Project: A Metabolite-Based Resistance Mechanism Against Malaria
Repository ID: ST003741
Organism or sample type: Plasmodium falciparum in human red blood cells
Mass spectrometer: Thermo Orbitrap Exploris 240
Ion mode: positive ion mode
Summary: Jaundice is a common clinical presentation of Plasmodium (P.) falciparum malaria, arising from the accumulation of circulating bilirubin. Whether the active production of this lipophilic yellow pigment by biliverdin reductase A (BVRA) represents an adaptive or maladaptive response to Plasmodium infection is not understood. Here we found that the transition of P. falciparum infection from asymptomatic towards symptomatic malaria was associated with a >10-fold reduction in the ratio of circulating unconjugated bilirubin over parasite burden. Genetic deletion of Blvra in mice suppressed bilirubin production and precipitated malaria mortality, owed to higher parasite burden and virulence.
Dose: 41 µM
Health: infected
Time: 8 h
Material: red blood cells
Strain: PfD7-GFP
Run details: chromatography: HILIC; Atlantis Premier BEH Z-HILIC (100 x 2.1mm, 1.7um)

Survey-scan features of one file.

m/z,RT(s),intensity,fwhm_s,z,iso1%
217.1543,100,2.2e5,5,-,-
139.0499,100,1.9e5,6,-,-
194.1171,100,1.6e5,11,-,-
282.2785,100,5.9e4,12,-,-
68.4637,101,2.0e5,20,-,-
302.2068,101,1.1e5,6,-,-
183.0760,101,8.0e4,5,-,-
79.0110,101,6.1e4,7,-,-
321.0621,103,1.3e5,4,-,-
337.0361,103,1.1e5,3,-,-
343.1176,103,1.0e5,5,-,-
344.1380,103,6.5e4,5,-,-
188.1641,103,5.3e4,7,-,-
195.1223,104,3.9e5,8,-,-
132.1016,104,2.7e5,51,-,-
145.0315,104,7.9e4,5,-,-
102.1274,104,2.6e5,12,1,8
835.2852,105,3.2e5,6,1,51
144.0653,105,6.1e4,119,-,-
807.2358,105,6.0e4,8,-,-
68.6873,106,1.0e5,30,-,-
228.2681,106,6.5e4,240,-,-
203.1386,108,1.3e5,6,-,-
360.3618,108,6.8e4,190,-,-
168.0598,109,1.1e5,5,-,-
88.1118,109,5.8e4,11,-,-
80.0243,110,5.6e5,6,1,12
123.0550,110,2.6e5,181,-,-
61.0476,111,2.0e5,22,-,-
212.0721,111,1.9e5,14,-,-
617.1519,111,9.4e4,28,-,-
190.0471,111,9.2e4,14,-,-
781.2382,111,9.0e4,14,1,55
171.1488,112,2.8e5,16,-,-
616.2269,112,9.7e4,35,-,-
466.3154,112,7.9e4,10,-,-
358.2065,112,7.4e4,12,-,-
211.0757,112,5.5e4,12,-,-
118.1224,113,7.0e4,7,-,-
195.1223,114,4.0e5,6,-,-
83.0601,114,2.7e5,35,-,-
184.0964,114,8.5e4,13,-,-
266.1131,114,6.7e4,24,-,-
168.0688,115,9.3e4,16,-,-
85.0758,115,5.9e4,19,-,-
169.0622,115,5.5e4,17,-,-
84.0805,115,2.0e5,40,1,9
706.1438,115,5.9e4,37,-,-
194.1171,116,1.8e5,17,-,-
184.9851,117,1.9e5,62,-,-
159.0471,117,1.3e5,8,-,-
795.2489,117,9.3e4,8,-,-
83.0601,118,2.6e5,4,-,-
791.2418,118,1.8e5,9,1,53
168.0614,118,7.2e4,6,-,-
616.2059,120,2.0e5,6,-,-
314.1804,120,1.3e5,13,-,-
512.4147,120,8.6e4,209,-,-
203.1386,120,7.3e4,10,-,-
258.1695,121,8.6e4,8,-,-
251.0771,121,6.8e4,8,-,-
266.1382,123,1.1e5,10,-,-
160.1077,123,6.9e4,7,-,-
76.0391,124,3.2e5,13,-,-
114.0659,124,1.8e5,37,-,-
690.1084,124,9.1e4,51,-,-
397.1532,124,5.3e4,8,-,-
267.1448,125,6.3e4,12,-,-
61.0476,126,1.6e5,7,-,-
244.1539,126,1.2e5,11,1,17
97.0758,126,1.1e5,96,-,-
302.1955,128,3.5e5,9,1,18
651.1441,128,3.2e5,37,1,44
171.1488,128,2.7e5,6,-,-
353.0470,128,1.1e5,9,1,27
130.0860,129,2.0e5,13,1,7
692.1826,129,7.7e4,4,1,48
135.1027,129,5.6e4,11,-,-
61.0476,130,2.0e5,9,-,-
100.1118,130,1.4e5,9,1,10
244.2015,130,9.5e4,14,-,-
172.1328,131,2.0e5,10,-,-
152.0703,134,2.8e5,16,-,-
84.0805,134,1.5e5,4,-,-
130.1587,136,2.1e5,7,-,-
616.2079,136,1.4e5,5,-,-
246.0967,136,6.3e4,10,-,-
194.1171,138,1.8e5,9,-,-
90.0547,138,1.5e5,6,-,-
785.2490,138,8.2e4,14,-,-
171.1488,139,2.9e5,15,-,-
270.1543,139,6.0e4,15,-,-
347.1230,140,1.4e5,13,1,20
275.1097,140,6.5e4,17,-,-
168.0652,140,3.5e5,5,-,-
377.1448,140,1.9e5,11,1,22
298.1854,140,6.6e4,19,-,-
172.1328,141,2.0e5,4,-,-
375.3210,141,7.8e4,34,-,-
111.0914,142,2.2e5,53,-,-
